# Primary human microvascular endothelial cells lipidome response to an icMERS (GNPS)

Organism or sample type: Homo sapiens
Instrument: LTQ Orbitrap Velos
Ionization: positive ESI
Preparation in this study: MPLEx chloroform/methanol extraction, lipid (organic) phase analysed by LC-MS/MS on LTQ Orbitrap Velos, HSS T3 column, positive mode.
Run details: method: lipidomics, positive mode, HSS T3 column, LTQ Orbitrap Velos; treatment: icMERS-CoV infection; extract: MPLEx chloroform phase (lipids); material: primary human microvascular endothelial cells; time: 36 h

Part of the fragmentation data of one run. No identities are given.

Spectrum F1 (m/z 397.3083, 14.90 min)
Abundant, > 20 % at m/z 271.162,355.223,379.309.
Less abundant, 5–20 % at m/z 275.195,337.374,351.433,361.348.
Low abundance, ≤ 5 % at m/z 309.349,341.302,380.376.

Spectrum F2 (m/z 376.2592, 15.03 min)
Abundant, > 20 % at m/z 274.203,291.209,292.232,293.166,358.301,359.238.
Less abundant, 5–20 % at m/z 259.246,275.339,302.252,318.336.

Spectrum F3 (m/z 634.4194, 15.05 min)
Abundant, > 20 % at m/z 617.450.
Less abundant, 5–20 % at m/z 235.108,277.207,321.254,505.266.
Low abundance, ≤ 5 % at m/z 191.084,209.222,233.177,279.237,323.232.

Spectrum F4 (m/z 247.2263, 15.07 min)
Abundant, > 20 % at m/z 107.088,229.194.
Less abundant, 5–20 % at m/z 89.091,135.138,149.146,163.192,177.164,191.164.
Low abundance, ≤ 5 % at m/z 124.105,219.175.

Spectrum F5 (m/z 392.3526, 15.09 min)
Abundant, > 20 % at m/z 308.197,374.244.
Less abundant, 5–20 % at m/z 262.178.
Low abundance, ≤ 5 % at m/z 128.107,167.001,207.113,224.140,273.149,276.194,374.304.

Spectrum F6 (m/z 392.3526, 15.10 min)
Abundant, > 20 % at m/z 374.223.
Less abundant, 5–20 % at m/z 262.189,308.192,375.191.
Low abundance, ≤ 5 % at m/z 102.089,250.197,279.124,280.212.

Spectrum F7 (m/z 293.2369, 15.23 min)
Abundant, > 20 % at m/z 257.214,275.210.
Less abundant, 5–20 % at m/z 247.227,274.224.
Low abundance, ≤ 5 % at m/z 149.121,191.239,209.161,237.213,246.196,273.208.

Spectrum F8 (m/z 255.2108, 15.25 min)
Abundant, > 20 % at m/z 145.107,185.135,199.181,213.162.
Less abundant, 5–20 % at m/z 159.144,171.137,173.191,195.109,227.207,237.208.

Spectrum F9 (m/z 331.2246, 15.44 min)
Abundant, > 20 % at m/z 261.125,313.242.
Less abundant, 5–20 % at m/z 271.160,303.288.
Low abundance, ≤ 5 % at m/z 149.076,209.218,247.092,261.764,275.232,312.309.

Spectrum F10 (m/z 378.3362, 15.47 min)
Abundant, > 20 % at m/z 234.156,304.233,378.338.
Less abundant, 5–20 % at m/z 111.106,123.080,140.037,228.204,233.151,303.229,360.287.

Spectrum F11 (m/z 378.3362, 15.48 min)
Abundant, > 20 % at m/z 88.101,304.254,360.349.
Less abundant, 5–20 % at m/z 303.219,308.227,318.206,346.301,361.273.
Low abundance, ≤ 5 % at m/z 227.207,273.252.

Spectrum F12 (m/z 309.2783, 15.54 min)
Abundant, > 20 % at m/z 95.085,109.101,123.117,135.081,137.133,149.133,151.148,251.237,267.268,309.277.

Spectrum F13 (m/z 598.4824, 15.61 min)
Abundant, > 20 % at m/z 227.163,273.209,291.186,487.470,542.220,580.427,581.506.
Less abundant, 5–20 % at m/z 184.037,308.309,553.493.

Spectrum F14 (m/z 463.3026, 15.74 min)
Abundant, > 20 % at m/z 405.234,445.356.
Less abundant, 5–20 % at m/z 255.122,376.313,403.324,407.289,444.331,446.350,454.235,454.911.

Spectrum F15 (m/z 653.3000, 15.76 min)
Abundant, > 20 % at m/z 597.287.
Less abundant, 5–20 % at m/z 541.198,579.298,635.322.
Low abundance, ≤ 5 % at m/z 369.267.

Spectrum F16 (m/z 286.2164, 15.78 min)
Abundant, > 20 % at m/z 268.262,269.210.
Less abundant, 5–20 % at m/z 226.196,230.185,240.256,250.278,258.323.
Low abundance, ≤ 5 % at m/z 212.087,229.206,244.282.

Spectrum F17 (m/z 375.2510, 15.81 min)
Abundant, > 20 % at m/z 259.181,274.119,291.200,357.266.
Less abundant, 5–20 % at m/z 292.148,315.220,317.240,318.188,331.332,358.285.

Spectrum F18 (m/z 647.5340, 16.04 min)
Abundant, > 20 % at m/z 508.460,535.477,600.623.
Less abundant, 5–20 % at m/z 396.329,526.529,534.664,547.255,629.576,630.571.
Low abundance, ≤ 5 % at m/z 460.515.

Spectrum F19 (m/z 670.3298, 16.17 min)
Abundant, > 20 % at m/z 579.227,581.244,597.237,635.290,653.299.
Less abundant, 5–20 % at m/z 133.086,523.162,525.179,541.170.
Low abundance, ≤ 5 % at m/z 393.084.

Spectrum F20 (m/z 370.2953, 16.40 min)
Abundant, > 20 % at m/z 227.110,352.303,353.243.
Less abundant, 5–20 % at m/z 310.340,314.213,334.334.
Low abundance, ≤ 5 % at m/z 315.095,325.289,328.309,335.381.

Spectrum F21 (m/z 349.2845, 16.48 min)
Abundant, > 20 % at m/z 331.348.
Less abundant, 5–20 % at m/z 97.135,111.123,123.074,125.134,137.173,149.197,187.187,275.266,291.296.

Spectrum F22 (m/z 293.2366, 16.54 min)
Abundant, > 20 % at m/z 275.243.
Less abundant, 5–20 % at m/z 247.253,257.219,273.267.
Low abundance, ≤ 5 % at m/z 123.125,148.157,149.086,167.172,237.158,246.195.

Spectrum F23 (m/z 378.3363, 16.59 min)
Abundant, > 20 % at m/z 88.104,360.267.
Less abundant, 5–20 % at m/z 291.177,322.263,332.364,333.203,361.308.
Low abundance, ≤ 5 % at m/z 113.132,273.182,343.169.

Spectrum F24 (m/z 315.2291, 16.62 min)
Abundant, > 20 % at m/z 117.073,259.176,297.228.
Less abundant, 5–20 % at m/z 133.165,149.080,165.120,231.281,233.267,257.261,298.267.

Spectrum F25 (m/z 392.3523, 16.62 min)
Abundant, > 20 % at m/z 262.178,308.197,374.244.
Less abundant, 5–20 % at m/z 156.139,207.113,273.149,276.194,291.159,374.304.
Low abundance, ≤ 5 % at m/z 128.107.

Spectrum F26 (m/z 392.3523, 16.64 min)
Abundant, > 20 % at m/z 374.311,375.277.
Less abundant, 5–20 % at m/z 102.109,250.315,262.181,308.197.
Low abundance, ≤ 5 % at m/z 249.120,276.278,280.237,347.352.

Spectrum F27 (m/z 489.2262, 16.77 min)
Abundant, > 20 % at m/z 105.047,119.020,229.105,265.067,293.108,369.164,383.147,471.401.
Less abundant, 5–20 % at m/z 247.099,377.188.

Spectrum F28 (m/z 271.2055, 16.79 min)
Abundant, > 20 % at m/z 215.148,243.229,253.239.
Less abundant, 5–20 % at m/z 145.076,165.162,177.161,187.127,197.237,227.156,229.216.

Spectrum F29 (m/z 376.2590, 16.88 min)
Abundant, > 20 % at m/z 293.139,302.207,358.281,359.144.
Less abundant, 5–20 % at m/z 157.122,316.286,320.320,341.220,348.428,357.370.

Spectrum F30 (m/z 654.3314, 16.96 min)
Abundant, > 20 % at m/z 369.181,370.187,580.230,598.240.
Less abundant, 5–20 % at m/z 133.086,241.146,313.122,542.177,597.235,636.290.

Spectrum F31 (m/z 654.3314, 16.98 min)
Abundant, > 20 % at m/z 637.412.
Less abundant, 5–20 % at m/z 598.388,636.516.
Low abundance, ≤ 5 % at m/z 596.503,597.617.

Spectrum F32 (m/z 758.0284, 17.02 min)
Abundant, > 20 % at m/z 281.179,340.045,722.571,739.579,740.645,741.599.
Less abundant, 5–20 % at m/z 255.249,503.250,646.661,723.542.

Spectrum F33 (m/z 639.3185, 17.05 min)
Abundant, > 20 % at m/z 369.183,527.188,583.251,611.326,639.318.
Less abundant, 5–20 % at m/z 181.026,377.091,433.154,526.184,582.246.

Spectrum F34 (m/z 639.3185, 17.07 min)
Abundant, > 20 % at m/z 583.298,611.365.
Less abundant, 5–20 % at m/z 369.179,527.254,582.352,621.362,622.448.
Low abundance, ≤ 5 % at m/z 433.258,581.553.

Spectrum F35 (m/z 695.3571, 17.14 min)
Abundant, > 20 % at m/z 637.318,677.630,678.434,686.750.
Less abundant, 5–20 % at m/z 283.219,309.328,563.349,639.346,665.190,676.600.

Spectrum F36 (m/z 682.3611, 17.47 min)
Abundant, > 20 % at m/z 637.397,665.452.
Less abundant, 5–20 % at m/z 255.236.
Low abundance, ≤ 5 % at m/z 673.795.

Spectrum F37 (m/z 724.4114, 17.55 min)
Abundant, > 20 % at m/z 171.130,255.232,661.448,666.547,688.950,689.598,705.699,706.552,707.471,716.082.

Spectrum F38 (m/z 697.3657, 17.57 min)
Abundant, > 20 % at m/z 639.315.
Less abundant, 5–20 % at m/z 323.377,565.308,590.821,591.480,637.348,638.344,679.552,680.500,688.490.

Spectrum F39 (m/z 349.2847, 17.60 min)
Abundant, > 20 % at m/z 109.151,331.398.
Less abundant, 5–20 % at m/z 123.145,125.168,165.199,191.243,194.920,235.233,289.264,305.312.

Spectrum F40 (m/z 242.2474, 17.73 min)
Abundant, > 20 % at m/z 200.240,207.206,224.082,225.182.
Less abundant, 5–20 % at m/z 111.061,135.122,189.207,201.203,206.178,214.193.

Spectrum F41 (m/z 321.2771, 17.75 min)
Abundant, > 20 % at m/z 209.182,303.248.
Less abundant, 5–20 % at m/z 149.142,195.219,237.146,251.296,263.282,265.142,285.303,304.248.

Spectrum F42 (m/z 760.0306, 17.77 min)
Abundant, > 20 % at m/z 309.327,647.518,675.338,730.156,742.762,743.582,752.143.
Less abundant, 5–20 % at m/z 340.028,547.455,741.682.

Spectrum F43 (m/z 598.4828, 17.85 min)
Abundant, > 20 % at m/z 581.485.
Less abundant, 5–20 % at m/z 273.196,291.195,580.682.
Low abundance, ≤ 5 % at m/z 147.127,308.301,535.574,540.464,542.210,563.585.

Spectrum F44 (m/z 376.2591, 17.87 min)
Abundant, > 20 % at m/z 293.178,302.210,357.295,358.290,359.182.
Less abundant, 5–20 % at m/z 163.093,209.216,247.077,292.353,348.154.

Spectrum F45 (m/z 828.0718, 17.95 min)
Abundant, > 20 % at m/z 339.994,454.000,811.042.
Less abundant, 5–20 % at m/z 635.417,811.686,819.231.
Low abundance, ≤ 5 % at m/z 452.528,759.492,809.714.

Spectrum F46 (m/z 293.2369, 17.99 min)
Abundant, > 20 % at m/z 275.264.
Less abundant, 5–20 % at m/z 247.230,257.250,273.264,274.262.
Low abundance, ≤ 5 % at m/z 149.134,205.244,235.197,237.294,246.283.

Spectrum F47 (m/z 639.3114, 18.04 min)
Abundant, > 20 % at m/z 527.187,582.246,583.250.
Less abundant, 5–20 % at m/z 369.183,394.090,395.092,526.184,611.327,639.314.
Low abundance, ≤ 5 % at m/z 393.086.

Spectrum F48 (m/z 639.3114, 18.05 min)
Abundant, > 20 % at m/z 582.484,583.321.
Less abundant, 5–20 % at m/z 611.394.
Low abundance, ≤ 5 % at m/z 527.233.

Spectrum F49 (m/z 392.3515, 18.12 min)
Abundant, > 20 % at m/z 336.999,374.316,375.362.
Less abundant, 5–20 % at m/z 102.129,250.213,262.205,308.233.
Low abundance, ≤ 5 % at m/z 221.241,291.190,347.357.

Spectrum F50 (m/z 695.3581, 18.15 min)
Abundant, > 20 % at m/z 677.711,686.715.
Less abundant, 5–20 % at m/z 283.307,405.387,637.531,639.317,642.352,678.568.
Low abundance, ≤ 5 % at m/z 313.375,635.497.

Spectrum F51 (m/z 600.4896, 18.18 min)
Abundant, > 20 % at m/z 582.526,583.520.
Less abundant, 5–20 % at m/z 184.095,274.209,291.268,292.253,293.229,309.280,488.475,589.778.

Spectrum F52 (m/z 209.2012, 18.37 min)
Abundant, > 20 % at m/z 149.071,167.059,191.148.
Less abundant, 5–20 % at m/z 139.163.
Low abundance, ≤ 5 % at m/z 121.160,137.137.

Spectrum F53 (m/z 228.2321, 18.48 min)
Abundant, > 20 % at m/z 193.173,211.154.
Less abundant, 5–20 % at m/z 192.227,210.196.
Low abundance, ≤ 5 % at m/z 113.134,129.146,135.095,169.162,170.118.

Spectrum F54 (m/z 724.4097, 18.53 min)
Abundant, > 20 % at m/z 638.428,661.449,664.499,705.601,706.540,707.486.
Less abundant, 5–20 % at m/z 648.485,666.400,712.978,715.991.

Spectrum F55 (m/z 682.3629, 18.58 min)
Abundant, > 20 % at m/z 637.325,665.474.
Less abundant, 5–20 % at m/z 255.203,664.854.
Low abundance, ≤ 5 % at m/z 673.743.

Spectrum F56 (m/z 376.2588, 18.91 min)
Abundant, > 20 % at m/z 247.127,293.182,302.218,358.294,359.335.
Less abundant, 5–20 % at m/z 109.114,157.119,292.010,320.241,341.389.

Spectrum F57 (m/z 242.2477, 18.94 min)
Abundant, > 20 % at m/z 207.263,224.146,225.207.
Less abundant, 5–20 % at m/z 71.027,182.226,187.181,200.229,206.218,214.107.
Low abundance, ≤ 5 % at m/z 150.097.

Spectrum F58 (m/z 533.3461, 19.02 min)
Abundant, > 20 % at m/z 255.278,392.345,515.424,516.397,525.047.
Less abundant, 5–20 % at m/z 421.391,473.268,475.434,497.506,514.523.

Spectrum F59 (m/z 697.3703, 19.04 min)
Abundant, > 20 % at m/z 639.417.
Less abundant, 5–20 % at m/z 591.454,637.495,638.707,679.535,680.419.
Low abundance, ≤ 5 % at m/z 323.323,669.579,678.885,688.729.

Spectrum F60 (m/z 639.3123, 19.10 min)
Abundant, > 20 % at m/z 527.187,582.246,583.250,639.316.
Less abundant, 5–20 % at m/z 369.183,394.090,395.092,526.184,611.327.
Low abundance, ≤ 5 % at m/z 393.087.

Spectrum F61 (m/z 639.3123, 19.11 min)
Abundant, > 20 % at m/z 582.555,583.288,611.371.
Low abundance, ≤ 5 % at m/z 369.211,527.240,583.938.

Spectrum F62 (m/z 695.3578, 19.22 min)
Abundant, > 20 % at m/z 677.452,678.363,686.716.
Less abundant, 5–20 % at m/z 227.189,228.244,309.357,637.611,639.342,664.953.
Low abundance, ≤ 5 % at m/z 665.699.

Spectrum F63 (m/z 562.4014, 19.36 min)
Abundant, > 20 % at m/z 283.288,544.472,545.344,553.924.
Less abundant, 5–20 % at m/z 475.353,476.304,502.455,527.325,532.158,543.729.

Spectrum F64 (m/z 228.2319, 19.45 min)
Abundant, > 20 % at m/z 193.138,210.209,211.180.
Less abundant, 5–20 % at m/z 192.242.
Low abundance, ≤ 5 % at m/z 170.189.

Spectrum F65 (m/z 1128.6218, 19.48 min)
Abundant, > 20 % at m/z 519.576,653.568,654.513,659.468,736.391,1013.772,1053.421,1093.922,1110.987,1111.881.

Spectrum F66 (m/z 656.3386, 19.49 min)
Abundant, > 20 % at m/z 199.133,255.232,269.247.
Less abundant, 5–20 % at m/z 103.038,133.086,215.128,376.259,377.262,583.256.
Low abundance, ≤ 5 % at m/z 508.987.

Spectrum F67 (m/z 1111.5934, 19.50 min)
Abundant, > 20 % at m/z 307.109,363.172,419.234,581.242,637.304.
Less abundant, 5–20 % at m/z 251.047,525.180.
Low abundance, ≤ 5 % at m/z 283.262,284.267,393.086.

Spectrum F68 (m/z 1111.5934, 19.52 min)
Abundant, > 20 % at m/z 363.173,419.197,475.273,581.293,637.336.
Less abundant, 5–20 % at m/z 251.012,307.135.
Low abundance, ≤ 5 % at m/z 525.288.

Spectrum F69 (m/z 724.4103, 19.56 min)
Abundant, > 20 % at m/z 638.417,661.320,664.518,689.502,705.762,706.570,707.539.
Less abundant, 5–20 % at m/z 637.447,666.685,715.877.

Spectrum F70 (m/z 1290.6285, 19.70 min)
Abundant, > 20 % at m/z 597.533,608.450,647.416,654.419,1000.684,1006.224,1006.867,1015.681,1057.016,1241.686.

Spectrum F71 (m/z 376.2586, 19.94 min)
Abundant, > 20 % at m/z 113.105,131.032,247.050,293.187,302.046,357.434,358.371,359.192.
Less abundant, 5–20 % at m/z 209.191,341.355.

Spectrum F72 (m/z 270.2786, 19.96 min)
Abundant, > 20 % at m/z 147.123,158.182,234.280,252.231.
Less abundant, 5–20 % at m/z 210.187,211.270,214.193,229.244,253.304,255.239.

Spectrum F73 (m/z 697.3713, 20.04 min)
Abundant, > 20 % at m/z 639.454.
Less abundant, 5–20 % at m/z 323.315,610.529,637.377,679.560,680.525.
Low abundance, ≤ 5 % at m/z 611.491,638.592,651.581,678.723.

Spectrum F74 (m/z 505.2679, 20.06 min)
Abundant, > 20 % at m/z 136.006,218.114,445.346,487.443.
Less abundant, 5–20 % at m/z 411.361,447.452,449.280,458.306,486.442,488.407.

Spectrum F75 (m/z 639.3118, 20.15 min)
Abundant, > 20 % at m/z 527.187,582.247,583.250,639.316.
Less abundant, 5–20 % at m/z 369.183,394.090,395.092,526.185,611.327.
Low abundance, ≤ 5 % at m/z 393.087.

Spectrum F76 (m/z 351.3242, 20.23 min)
Abundant, > 20 % at m/z 239.152,333.364.
Less abundant, 5–20 % at m/z 109.135,127.041,149.079,151.178,191.163,293.321,295.096,315.281.

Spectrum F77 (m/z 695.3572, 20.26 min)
Abundant, > 20 % at m/z 677.740,678.494,686.699.
Less abundant, 5–20 % at m/z 227.187,284.258,309.376,637.349,639.463,676.604.
Low abundance, ≤ 5 % at m/z 634.651.

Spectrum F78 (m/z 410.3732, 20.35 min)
Abundant, > 20 % at m/z 352.323,392.375,393.332.
Less abundant, 5–20 % at m/z 280.259,282.294,354.297,365.288,366.438,369.260,374.382.

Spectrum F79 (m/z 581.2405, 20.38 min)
Abundant, > 20 % at m/z 337.024,393.087,469.119,525.181,581.244.
Less abundant, 5–20 % at m/z 147.117,239.048,526.185.
Low abundance, ≤ 5 % at m/z 295.110,394.090.

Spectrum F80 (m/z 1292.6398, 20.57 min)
Abundant, > 20 % at m/z 741.678,834.836,911.645,974.501,1023.972,1129.641,1232.990,1243.007,1260.901,1274.870.

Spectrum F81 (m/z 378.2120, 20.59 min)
Abundant, > 20 % at m/z 96.080,159.140,270.338,296.336,303.784,308.176,322.786,329.331,350.346,360.317.

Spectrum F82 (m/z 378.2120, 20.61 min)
Abundant, > 20 % at m/z 360.300,361.286.
Less abundant, 5–20 % at m/z 113.155,155.113,195.165,305.157,320.328,322.153,342.417,343.270.

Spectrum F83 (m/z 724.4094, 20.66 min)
Abundant, > 20 % at m/z 637.392,638.342,648.318,661.485,666.511,689.558,706.557,707.535,715.895.
Less abundant, 5–20 % at m/z 364.363.

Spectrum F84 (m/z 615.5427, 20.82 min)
Abundant, > 20 % at m/z 476.430,502.480,503.407.
Less abundant, 5–20 % at m/z 460.435.
Low abundance, ≤ 5 % at m/z 140.094,364.297,504.220,597.471.

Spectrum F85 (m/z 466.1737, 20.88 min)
Abundant, > 20 % at m/z 447.430,448.431,449.344.
Less abundant, 5–20 % at m/z 255.295,283.250,406.409,421.391,430.282,431.403.
Low abundance, ≤ 5 % at m/z 408.451.

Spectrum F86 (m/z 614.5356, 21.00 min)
Abundant, > 20 % at m/z 475.390,502.427.
Less abundant, 5–20 % at m/z 460.421,476.394,501.446,503.390,614.530.
Low abundance, ≤ 5 % at m/z 140.087,363.228,599.470.

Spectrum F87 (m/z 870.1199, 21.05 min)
Abundant, > 20 % at m/z 853.533.
Less abundant, 5–20 % at m/z 496.078,852.884.
Low abundance, ≤ 5 % at m/z 371.258,372.207,514.171,569.416,609.429,655.470,852.082.

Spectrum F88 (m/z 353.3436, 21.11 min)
Abundant, > 20 % at m/z 335.388,336.334.
Less abundant, 5–20 % at m/z 95.127,109.131,123.136,137.147,151.182,191.217,193.198,317.355.

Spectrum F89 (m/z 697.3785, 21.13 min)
Abundant, > 20 % at m/z 639.399.
Less abundant, 5–20 % at m/z 565.483,610.466,637.372,638.446,679.569,680.436.
Low abundance, ≤ 5 % at m/z 651.490,678.706,688.745.

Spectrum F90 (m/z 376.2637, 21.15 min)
Abundant, > 20 % at m/z 113.060,131.020,247.157,293.174,302.334,358.331,359.221.
Less abundant, 5–20 % at m/z 83.034,320.219,341.052.

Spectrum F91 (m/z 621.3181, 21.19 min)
Abundant, > 20 % at m/z 508.436,565.279.
Less abundant, 5–20 % at m/z 509.370,566.268.
Low abundance, ≤ 5 % at m/z 353.168,395.312,396.312,507.435,603.557,612.157.

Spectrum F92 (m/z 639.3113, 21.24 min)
Abundant, > 20 % at m/z 527.187,583.250.
Less abundant, 5–20 % at m/z 369.182,394.089,395.092,526.184,582.247,611.327,639.314.
Low abundance, ≤ 5 % at m/z 393.086.

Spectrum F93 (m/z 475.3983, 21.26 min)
Abundant, > 20 % at m/z 419.198,475.400.
Less abundant, 5–20 % at m/z 345.125,363.136,363.274,401.188.
Low abundance, ≤ 5 % at m/z 289.062,307.073,321.276,460.376.

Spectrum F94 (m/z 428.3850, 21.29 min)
Abundant, > 20 % at m/z 341.056,365.328,372.290,383.142,393.351,410.456,411.310.
Less abundant, 5–20 % at m/z 356.368,359.144,370.418.

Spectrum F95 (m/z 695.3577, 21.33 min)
Abundant, > 20 % at m/z 677.249,678.341,686.713.
Less abundant, 5–20 % at m/z 184.027,283.228,307.326,308.258,639.263,665.208,687.572.

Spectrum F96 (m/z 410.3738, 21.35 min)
Abundant, > 20 % at m/z 352.361,392.393,393.330.
Less abundant, 5–20 % at m/z 282.347,350.357,354.397,364.378,369.268,374.337,391.441.

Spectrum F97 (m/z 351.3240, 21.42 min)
Abundant, > 20 % at m/z 239.165,333.310,335.349.
Less abundant, 5–20 % at m/z 109.143,127.076,151.181,229.258,293.345,315.314,334.373.

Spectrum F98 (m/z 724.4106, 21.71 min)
Abundant, > 20 % at m/z 637.426,638.415,661.450,664.641,689.257,705.794,706.689,707.586,715.438.
Less abundant, 5–20 % at m/z 666.506.

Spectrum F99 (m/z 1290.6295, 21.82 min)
Abundant, > 20 % at m/z 359.128,654.856,931.865,1005.623,1036.578,1137.558,1221.012,1272.818,1273.905,1287.052.

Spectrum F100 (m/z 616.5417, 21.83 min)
Abundant, > 20 % at m/z 476.461,502.567,503.466,504.415.
Less abundant, 5–20 % at m/z 461.449,475.417,477.440.
Low abundance, ≤ 5 % at m/z 140.131,460.426,462.503.
